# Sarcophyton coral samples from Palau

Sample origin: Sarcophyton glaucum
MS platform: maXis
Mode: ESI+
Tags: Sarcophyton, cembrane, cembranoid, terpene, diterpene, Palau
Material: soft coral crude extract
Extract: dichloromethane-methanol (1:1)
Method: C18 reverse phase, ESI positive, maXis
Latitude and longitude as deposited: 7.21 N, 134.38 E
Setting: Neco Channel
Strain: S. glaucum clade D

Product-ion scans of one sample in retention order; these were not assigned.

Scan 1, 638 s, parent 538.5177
# Peak m/z, norm. int. (%)
105.0371, 2.5
133.0740, 2.2
135.0906, 2.4
159.0925, 2.3
249.0915, 2.1
252.2525, 11.4
256.2474, 3.1
262.2338, 2.4
264.2525, 100.0
265.2560, 29.2
281.2798, 2.4
282.2654, 30.2
283.2671, 5.6
299.2894, 4.5
300.3129, 3.8
301.3152, 2.2
311.2845, 2.4
520.5012, 3.0
535.3399, 3.2
536.3214, 2.1
536.4216, 2.5
536.6160, 25.0

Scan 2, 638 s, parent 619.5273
# Peak m/z, norm. int. (%)
99.0098, 3.3
147.0923, 2.5
198.1277, 2.6
243.9252, 3.4
275.1875, 2.6
289.9310, 3.8
309.9454, 2.3
329.9447, 2.9
333.9356, 2.3
334.9215, 2.7
335.2473, 5.3
339.1786, 2.4
351.9488, 3.8
353.9445, 4.0
363.2761, 41.7
364.2821, 10.2
367.2129, 4.6
371.9590, 2.3
393.9638, 12.0
413.9726, 7.3
415.9671, 6.6
455.9846, 11.7
457.9826, 5.7
475.9901, 12.9
477.9823, 20.2
478.9855, 2.4
540.0033, 52.0
540.9972, 4.3
558.0101, 16.8
560.4598, 3.8
560.5042, 4.5
561.4194, 3.9
602.0164, 3.9
616.4943, 19.9
617.5098, 23.7
619.5272, 100.0

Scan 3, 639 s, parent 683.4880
# Peak m/z, norm. int. (%)
84.9939, 2.6
149.0677, 2.1
177.1034, 2.3
276.1123, 2.1
323.2237, 3.1
329.2311, 2.3
339.2155, 3.9
340.2259, 2.5
360.2783, 11.1
361.2832, 3.8
362.2914, 3.9
383.2490, 14.9
384.2509, 6.5
395.3249, 2.1
399.2431, 60.9
400.2464, 15.6
401.2477, 4.3
403.2557, 2.0
424.2785, 29.1
425.2815, 8.0
426.2914, 5.1
445.2545, 4.0
446.2549, 2.7
515.4418, 2.4
545.4819, 2.2
616.5294, 30.8
617.5312, 20.3
618.5366, 6.9
623.4596, 4.5
624.4659, 5.5
667.5347, 2.0
680.5271, 100.0
681.5299, 54.9
683.4901, 62.5

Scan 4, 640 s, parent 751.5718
# Peak m/z, norm. int. (%)
107.0560, 0.6
135.0880, 0.7
149.1066, 0.7
163.1270, 0.6
201.1442, 0.6
255.1940, 0.8
277.1276, 0.6
327.2212, 0.6
338.3279, 0.8
347.2124, 2.6
353.1925, 0.7
361.2622, 2.9
362.2705, 0.8
363.2777, 0.9
375.2433, 1.0
383.3639, 0.9
387.2789, 0.6
392.2840, 0.7
407.3564, 0.7
413.2635, 0.7
447.2801, 0.7
469.3138, 1.4
470.3115, 1.3
471.3108, 0.5
497.3561, 2.9
498.3597, 1.0
516.4459, 0.6
555.4015, 0.7
581.4429, 0.6
617.5110, 0.5
709.5137, 0.6
748.5942, 2.7
749.3579, 0.6
749.4976, 0.8
749.5947, 2.0
751.5737, 100.0

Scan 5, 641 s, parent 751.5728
# Peak m/z, norm. int. (%)
347.2136, 1.0
361.2660, 0.9
387.2489, 0.5
392.2839, 0.8
469.3046, 3.3
470.3093, 0.9
497.3535, 1.0
515.3817, 0.5
515.4384, 0.5
709.5257, 0.7
748.5778, 1.2
749.5265, 1.1
749.5812, 1.0
751.5728, 100.0

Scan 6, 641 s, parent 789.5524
# Peak m/z, norm. int. (%)
95.0529, 1.0
135.0876, 0.7
207.0815, 2.6
210.1367, 0.8
218.0678, 0.8
226.9347, 1.6
235.0811, 3.2
236.0815, 0.9
261.0613, 1.7
279.0728, 10.8
280.0779, 1.5
297.0828, 8.0
298.0816, 1.2
305.1604, 0.9
317.1588, 0.7
331.2562, 0.8
353.1495, 2.7
505.2916, 1.4
561.3478, 0.8
617.3961, 1.9
618.4076, 1.1
673.4653, 1.3
674.4590, 1.6
675.4565, 1.0
677.4253, 5.8
678.4250, 1.5
729.5319, 7.8
730.5339, 4.6
731.5352, 2.1
785.5499, 1.3
786.0610, 0.8
786.5833, 12.8
787.0641, 0.8
787.5906, 12.5
787.7128, 0.7
789.5522, 100.0

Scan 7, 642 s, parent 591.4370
# Peak m/z, norm. int. (%)
90.9431, 1.1
91.0204, 1.2
98.0349, 1.0
135.0878, 1.2
142.8548, 1.0
147.0567, 1.2
147.0888, 1.0
196.0738, 1.6
207.0389, 1.8
293.1848, 1.2
311.2014, 1.2
323.1904, 1.4
332.2171, 1.2
334.2614, 2.5
335.1844, 1.6
339.2167, 1.3
356.3794, 1.3
573.4231, 1.1
574.4367, 1.1
588.4672, 1.9
588.5477, 8.5
589.3585, 1.0
589.3911, 1.7
589.4718, 5.3
589.5555, 3.1
591.4380, 100.0

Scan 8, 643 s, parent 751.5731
# Peak m/z, norm. int. (%)
133.0715, 0.6
347.2105, 1.4
361.2654, 1.2
375.2482, 0.5
419.2360, 0.5
469.3097, 3.4
515.4402, 0.6
582.4586, 0.5
597.4504, 0.8
685.5371, 0.5
709.5173, 0.7
748.5739, 0.8
748.6246, 0.5
749.5786, 1.5
751.5722, 100.0

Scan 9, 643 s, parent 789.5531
# Peak m/z, norm. int. (%)
128.1137, 0.9
158.9400, 2.0
207.0810, 2.0
217.0651, 1.3
218.0709, 1.2
226.9358, 1.4
233.0623, 2.1
235.0801, 4.3
236.0784, 1.1
251.0729, 1.0
261.0589, 1.3
279.0704, 17.8
280.0773, 2.4
297.0844, 10.1
298.0905, 1.4
353.1468, 2.0
354.1546, 1.0
505.2734, 1.8
562.3387, 1.2
563.4542, 1.4
617.3977, 3.8
618.4113, 1.3
673.4574, 1.0
674.4564, 2.0
675.4696, 1.0
677.4190, 3.6
678.4235, 2.7
729.5301, 11.2
730.5370, 3.6
731.5367, 2.0
785.5753, 1.8
785.6351, 1.1
786.0571, 1.4
786.5899, 18.1
787.5931, 11.2
789.5525, 100.0

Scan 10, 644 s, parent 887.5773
# Peak m/z, norm. int. (%)
291.1172, 4.6
302.1682, 5.4
374.1515, 6.8
460.2270, 4.2
516.2231, 4.8
531.2354, 12.2
532.2418, 5.4
537.2216, 7.3
549.2460, 12.1
550.2523, 6.5
559.2313, 8.9
591.2587, 100.0
592.2658, 46.8
593.2676, 8.9
601.3754, 4.3
607.2432, 4.3
608.2579, 18.4
609.2745, 67.4
610.2753, 25.6
613.2755, 6.4
664.4941, 4.8
759.5336, 5.2
783.5419, 6.5
818.6165, 6.4
821.5886, 4.0
824.6121, 8.1
825.6094, 8.2
828.5687, 4.1
857.5654, 4.1
866.6873, 6.7
869.5596, 16.9
870.5618, 9.9
883.6497, 4.7
884.6262, 67.3
885.6338, 53.2
887.5695, 25.1

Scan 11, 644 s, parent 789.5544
# Peak m/z, norm. int. (%)
97.0699, 1.0
145.0400, 1.0
207.0843, 0.9
217.0699, 1.2
233.0601, 2.3
251.0739, 1.5
261.0595, 5.0
279.0714, 18.7
280.0744, 3.9
281.0876, 0.9
297.0835, 9.5
298.0854, 2.3
349.2654, 0.8
353.1487, 2.9
376.2437, 1.2
505.2773, 1.6
530.3782, 0.9
563.4641, 1.2
617.4014, 4.7
619.4193, 1.5
659.4886, 0.9
673.4533, 0.9
674.4579, 1.6
675.4610, 1.1
677.4288, 3.1
678.4329, 1.2
729.5273, 7.9
730.5341, 4.8
731.5323, 3.4
732.4996, 0.9
785.6024, 1.0
785.6418, 1.3
786.0545, 1.3
786.5944, 14.1
787.5984, 12.4
789.5517, 100.0

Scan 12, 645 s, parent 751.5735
# Peak m/z, norm. int. (%)
109.0731, 1.2
119.0572, 1.3
147.0913, 1.5
327.2119, 3.9
328.2274, 1.2
347.2061, 3.6
359.2073, 1.3
361.2640, 6.8
362.2708, 1.6
363.2924, 1.2
367.2000, 4.0
369.3484, 1.3
383.3526, 1.3
384.3610, 1.2
387.2325, 1.7
392.2878, 1.7
409.2237, 1.7
447.3036, 1.8
469.3144, 3.6
497.2947, 1.3
513.4248, 1.5
515.4430, 1.2
587.4645, 1.9
597.4451, 2.5
598.4501, 1.7
667.5284, 1.8
684.5421, 1.3
685.5435, 1.3
689.5721, 1.3
693.4913, 1.4
709.5324, 1.3
748.5198, 1.4
748.5706, 3.5
749.4939, 2.2
749.5692, 7.8
751.5723, 100.0

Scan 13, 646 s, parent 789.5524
# Peak m/z, norm. int. (%)
135.0889, 1.2
177.0671, 1.1
184.0492, 2.2
205.0660, 1.9
207.0809, 1.1
226.9364, 1.9
233.0619, 6.9
234.0604, 2.0
235.0793, 1.3
251.0756, 3.7
261.0601, 6.4
262.0672, 1.7
279.0720, 25.6
280.0761, 7.5
297.0825, 24.2
298.0925, 2.3
339.1863, 1.1
353.1459, 3.8
387.2420, 1.2
465.2812, 1.4
505.2836, 2.4
513.4216, 3.3
563.4543, 2.4
565.4573, 1.8
617.4065, 2.9
618.4055, 1.2
677.4249, 4.8
678.4285, 2.3
729.5293, 12.6
730.5302, 6.4
731.5413, 1.4
785.5840, 1.5
786.0643, 1.1
786.5890, 11.7
787.5997, 11.8
789.5540, 100.0

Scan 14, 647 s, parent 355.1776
# Peak m/z, norm. int. (%)
136.0595, 5.0
174.0350, 5.1
201.1103, 7.0
230.1205, 5.0
353.1529, 11.5
355.1788, 100.0

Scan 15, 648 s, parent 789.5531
# Peak m/z, norm. int. (%)
184.0470, 1.5
205.0648, 1.9
207.0854, 1.8
233.0605, 6.3
251.0747, 7.8
261.0638, 1.4
279.0704, 35.4
280.0724, 6.2
281.0774, 3.2
297.0845, 17.7
298.0856, 3.8
307.1440, 1.5
353.1466, 4.0
354.1571, 1.3
376.2477, 1.4
465.2791, 1.6
476.1814, 2.2
505.2739, 1.6
508.2032, 2.0
563.4646, 1.6
564.4761, 1.5
617.3948, 4.8
618.4102, 2.3
677.4264, 5.8
678.4268, 3.3
687.5394, 1.3
729.5302, 7.8
729.6119, 1.3
730.5297, 3.0
735.5141, 1.5
772.6088, 1.5
785.6148, 2.0
786.5956, 7.2
787.5776, 9.3
787.6136, 10.3
789.5529, 100.0

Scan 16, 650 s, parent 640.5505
# Peak m/z, norm. int. (%)
71.0482, 1.2
84.9927, 17.3
85.9955, 1.1
95.0509, 2.8
97.0673, 2.8
99.0117, 2.1
109.0701, 1.8
121.0698, 1.2
123.0878, 2.7
133.0728, 1.2
135.0886, 2.6
144.0747, 4.1
151.1216, 2.1
165.1429, 1.3
171.0447, 1.3
175.1265, 2.1
177.1409, 5.2
193.1355, 2.2
195.1517, 3.0
196.1585, 1.4
267.2521, 3.3
285.2665, 2.4
295.1797, 5.6
296.1809, 1.2
297.1928, 16.6
298.1968, 5.7
325.2255, 1.1
354.2545, 1.7
356.2641, 1.9
383.2511, 1.4
452.4120, 1.1
582.4584, 1.1
623.5324, 1.1
637.5068, 3.8
638.5375, 39.1
640.5517, 100.0

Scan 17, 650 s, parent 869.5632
# Peak m/z, norm. int. (%)
104.0750, 8.4
132.0740, 4.1
359.2796, 0.9
533.2505, 4.6
534.2664, 1.3
544.3521, 1.8
591.2585, 46.5
592.2623, 27.5
593.2717, 15.2
594.2743, 4.7
685.6074, 1.9
865.6353, 1.4
866.6218, 1.2
867.5719, 1.2
867.6451, 3.4
867.7457, 1.4
869.5632, 100.0

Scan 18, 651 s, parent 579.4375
# Peak m/z, norm. int. (%)
266.2696, 0.6
309.2088, 0.8
323.1859, 1.3
327.2159, 0.5
513.4271, 1.1
546.5225, 0.6
564.5352, 0.7
579.4373, 100.0

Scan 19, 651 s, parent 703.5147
# Peak m/z, norm. int. (%)
95.0519, 0.7
97.0693, 0.6
190.0991, 0.6
286.1330, 0.7
304.1445, 0.6
322.1558, 0.8
350.1494, 1.2
367.1270, 0.9
409.3736, 0.5
434.2855, 0.9
444.3071, 0.9
461.2422, 1.1
462.2766, 0.9
479.2577, 4.0
480.2685, 0.9
591.3862, 16.2
592.3917, 5.3
593.3920, 1.4
647.4570, 0.7
700.5433, 1.3
701.5582, 1.6
703.5139, 100.0

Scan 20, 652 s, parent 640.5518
# Peak m/z, norm. int. (%)
81.0358, 1.7
83.0488, 1.2
84.9926, 18.0
85.9992, 1.2
95.0532, 1.5
97.0678, 2.5
99.0109, 2.2
109.0701, 1.2
117.0250, 1.1
119.0548, 1.3
123.0882, 1.4
144.0746, 3.8
147.0907, 1.3
151.1201, 1.2
175.1240, 2.2
177.1405, 3.5
179.1532, 1.5
195.1508, 4.0
196.1550, 1.3
285.2644, 4.0
295.1770, 4.4
296.1830, 1.1
297.1935, 16.7
298.1985, 2.0
323.2126, 1.7
341.1987, 1.5
355.2662, 1.1
579.4421, 1.1
581.4579, 1.4
586.5164, 1.1
621.4514, 1.8
622.4517, 2.1
637.5104, 4.8
637.6370, 1.2
638.5353, 33.8
640.5522, 100.0

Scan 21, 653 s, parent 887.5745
# Peak m/z, norm. int. (%)
531.2361, 9.7
532.2413, 3.0
548.2408, 4.0
549.2498, 8.4
550.2501, 2.8
559.2329, 9.5
560.2366, 3.8
590.2547, 2.0
591.2604, 100.0
592.2635, 43.5
593.2663, 9.4
594.2742, 2.6
608.2626, 15.1
609.2703, 49.4
610.2733, 20.1
611.2795, 4.1
820.6378, 3.2
869.5641, 11.0
870.5667, 8.2
871.5707, 3.0
887.5723, 30.6

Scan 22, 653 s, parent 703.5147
# Peak m/z, norm. int. (%)
95.0509, 0.6
97.0696, 1.0
161.1090, 0.9
276.1463, 0.5
304.1424, 1.1
322.1540, 1.6
350.1499, 1.5
367.1286, 0.5
479.2577, 4.1
480.2631, 1.1
565.4607, 0.9
591.3856, 13.0
592.3925, 6.0
593.3894, 0.7
647.4481, 0.6
700.5358, 0.6
701.5549, 1.2
703.5140, 100.0

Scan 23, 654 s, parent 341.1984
# Peak m/z, norm. int. (%)
147.0914, 3.6
297.3278, 5.8
339.1844, 6.8
341.1979, 100.0

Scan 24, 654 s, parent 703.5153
# Peak m/z, norm. int. (%)
83.0508, 1.1
97.0680, 1.1
109.0685, 1.0
161.1062, 0.8
163.1241, 0.9
173.1091, 0.7
226.9317, 0.8
255.1942, 0.8
293.0854, 0.6
311.2658, 1.0
350.1473, 0.6
367.1257, 0.8
409.3703, 1.1
416.2510, 1.4
423.1960, 0.7
461.2477, 0.7
479.2577, 3.6
480.2641, 0.9
591.3865, 13.0
592.3918, 4.5
593.3898, 1.0
607.3966, 1.1
647.4462, 1.0
683.5557, 0.5
700.5458, 1.6
700.6029, 1.3
701.5527, 2.2
703.5151, 100.0

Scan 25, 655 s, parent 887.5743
# Peak m/z, norm. int. (%)
531.2355, 8.3
532.2393, 2.5
549.2457, 7.2
550.2517, 2.5
559.2305, 6.5
560.2352, 4.4
590.2507, 3.2
591.2590, 100.0
592.2637, 40.9
593.2625, 8.2
594.2716, 2.4
608.2640, 11.9
609.2702, 44.6
610.2731, 17.6
611.2753, 3.6
820.6257, 2.3
869.5629, 11.0
870.5695, 6.9
871.5674, 2.5
887.5737, 26.1

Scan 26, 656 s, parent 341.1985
# Peak m/z, norm. int. (%)
119.0568, 5.1
145.0380, 6.4
149.0670, 5.2
204.0389, 5.3
297.1726, 5.6
339.1863, 5.8
339.3385, 7.5
341.1994, 100.0

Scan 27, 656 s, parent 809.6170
# Peak m/z, norm. int. (%)
90.9430, 1.0
128.1186, 0.9
158.9381, 1.3
161.1160, 1.0
184.0488, 0.7
213.1458, 1.0
226.9325, 1.4
270.9740, 0.9
317.2380, 0.8
353.2603, 0.8
367.3362, 0.8
369.3434, 1.2
405.2585, 0.7
407.1917, 1.0
417.3033, 0.8
447.2783, 0.9
518.3851, 0.7
527.3558, 3.2
528.3500, 1.0
555.2248, 2.0
583.2557, 2.2
584.2620, 0.9
608.5417, 0.8
640.5413, 1.0
641.5527, 0.8
739.5662, 0.7
743.6363, 0.8
789.6137, 0.8
806.5951, 2.3
806.6324, 2.8
806.7161, 1.0
807.6052, 2.2
807.6934, 1.1
809.6155, 100.0

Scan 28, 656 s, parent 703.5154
# Peak m/z, norm. int. (%)
93.0374, 2.9
95.0528, 4.6
97.0679, 3.7
121.0724, 3.2
145.0754, 3.5
147.0909, 4.3
161.1119, 3.1
163.1207, 5.4
165.0639, 3.0
175.1253, 3.5
199.1249, 3.2
255.1964, 6.2
293.0861, 7.1
293.1979, 5.7
294.0876, 3.1
311.2646, 5.3
352.2498, 3.3
356.1823, 2.7
383.3556, 3.3
409.3786, 7.6
416.2505, 24.0
417.2556, 9.8
418.2513, 3.0
444.3163, 2.7
450.3328, 2.6
479.2499, 6.0
495.2556, 2.6
551.3216, 5.7
591.3892, 23.4
592.3914, 12.5
636.5192, 2.8
663.4669, 3.9
700.5279, 5.7
700.5834, 5.4
701.5244, 19.3
703.5151, 100.0

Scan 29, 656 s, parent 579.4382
# Peak m/z, norm. int. (%)
119.0571, 2.8
196.0736, 65.7
197.0774, 8.1
210.0892, 9.6
276.2158, 2.5
282.2659, 3.7
284.2395, 2.3
285.2171, 2.1
295.1378, 2.0
299.2975, 2.2
300.3150, 2.3
323.1825, 7.1
326.2034, 3.0
327.2191, 3.4
327.9091, 2.5
341.1973, 5.3
562.4741, 2.2
576.5227, 4.2
577.3879, 2.2
577.4616, 4.6
579.4396, 100.0

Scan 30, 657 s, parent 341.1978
# Peak m/z, norm. int. (%)
107.0516, 5.9
204.0460, 3.0
215.1235, 4.7
283.1909, 3.2
339.1785, 11.5
341.1978, 100.0

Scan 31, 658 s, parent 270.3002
# Peak m/z, norm. int. (%)
83.0507, 3.9
102.0941, 2.2
109.0464, 2.0
114.0975, 2.4
160.1002, 2.1
186.2003, 27.8
226.2342, 15.7
268.2483, 2.9
270.3004, 100.0

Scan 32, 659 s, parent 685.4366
# Peak m/z, norm. int. (%)
682.5958, 0.5
685.4371, 100.0

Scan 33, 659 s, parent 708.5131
# Peak m/z, norm. int. (%)
439.1965, 13.9
440.1996, 3.1
495.2619, 86.7
496.2654, 28.7
497.2665, 4.5
551.3254, 100.0
552.3311, 37.8
553.3324, 6.9
607.3908, 93.4
608.3915, 43.3
609.3978, 6.9
663.4537, 75.8
664.4568, 38.2
665.4609, 7.5
705.5171, 2.2

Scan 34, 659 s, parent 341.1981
# Peak m/z, norm. int. (%)
115.9358, 3.3
149.0721, 3.4
339.1830, 5.1
341.1978, 100.0

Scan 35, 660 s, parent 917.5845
# Peak m/z, norm. int. (%)
465.2336, 2.3
480.2455, 2.3
503.2423, 8.3
504.2393, 2.5
520.2433, 2.5
521.2518, 10.5
522.2525, 1.9
547.2267, 2.0
548.2410, 3.1
551.2614, 2.1
552.2696, 14.2
553.2797, 4.8
565.2419, 15.5
566.2460, 4.8
579.2587, 39.7
580.2635, 24.5
581.2712, 6.1
593.2301, 2.0
606.2441, 8.0
607.2547, 28.7
608.2554, 11.7
609.2603, 2.3
638.2778, 3.6
639.2806, 70.4
640.2863, 28.2
641.2832, 7.0
643.2671, 2.2
799.5552, 12.5
800.5648, 6.1
858.5607, 4.4
859.5641, 2.2
885.5612, 43.8
886.5594, 37.8
887.5623, 7.6
888.5811, 2.7
917.5842, 100.0

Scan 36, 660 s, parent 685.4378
# Peak m/z, norm. int. (%)
685.4371, 100.0

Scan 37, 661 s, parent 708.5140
# Peak m/z, norm. int. (%)
439.1992, 13.9
440.1996, 3.0
495.2623, 76.1
496.2661, 24.6
497.2686, 3.6
551.3268, 96.2
552.3300, 38.4
553.3324, 7.3
607.3912, 100.0
608.3943, 44.8
609.3981, 9.1
663.4548, 82.4
664.4582, 38.3
665.4586, 9.1
708.5131, 3.4

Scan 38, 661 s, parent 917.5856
# Peak m/z, norm. int. (%)
158.9385, 4.6
226.9344, 4.4
254.2295, 5.6
503.2405, 16.6
521.2528, 6.2
522.2603, 4.0
551.2657, 5.4
552.2764, 18.9
565.2449, 15.3
566.2464, 13.9
579.2607, 40.9
580.2656, 28.1
581.2551, 3.8
582.2767, 3.6
593.2441, 14.0
606.2435, 7.2
607.2545, 30.1
608.2595, 10.9
639.2806, 75.8
640.2850, 29.3
641.2750, 8.3
643.2816, 13.6
644.2662, 5.2
685.4385, 15.6
686.4399, 3.9
799.5509, 5.0
800.5523, 9.3
843.5398, 7.7
859.5786, 8.3
885.5568, 44.4
885.6414, 5.3
886.5596, 31.8
887.5598, 4.8
914.6903, 5.8
915.6835, 3.7
917.5841, 100.0

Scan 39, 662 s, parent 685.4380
# Peak m/z, norm. int. (%)
685.4375, 100.0

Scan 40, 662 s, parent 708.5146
# Peak m/z, norm. int. (%)
439.1981, 15.4
440.2010, 3.9
495.2624, 85.3
496.2664, 26.8
497.2704, 4.4
551.3270, 100.0
552.3307, 35.3
553.3343, 6.4
607.3903, 92.7
608.3947, 41.6
609.3980, 8.7
663.4550, 70.4
664.4586, 33.8
665.4632, 8.2
708.5162, 2.8
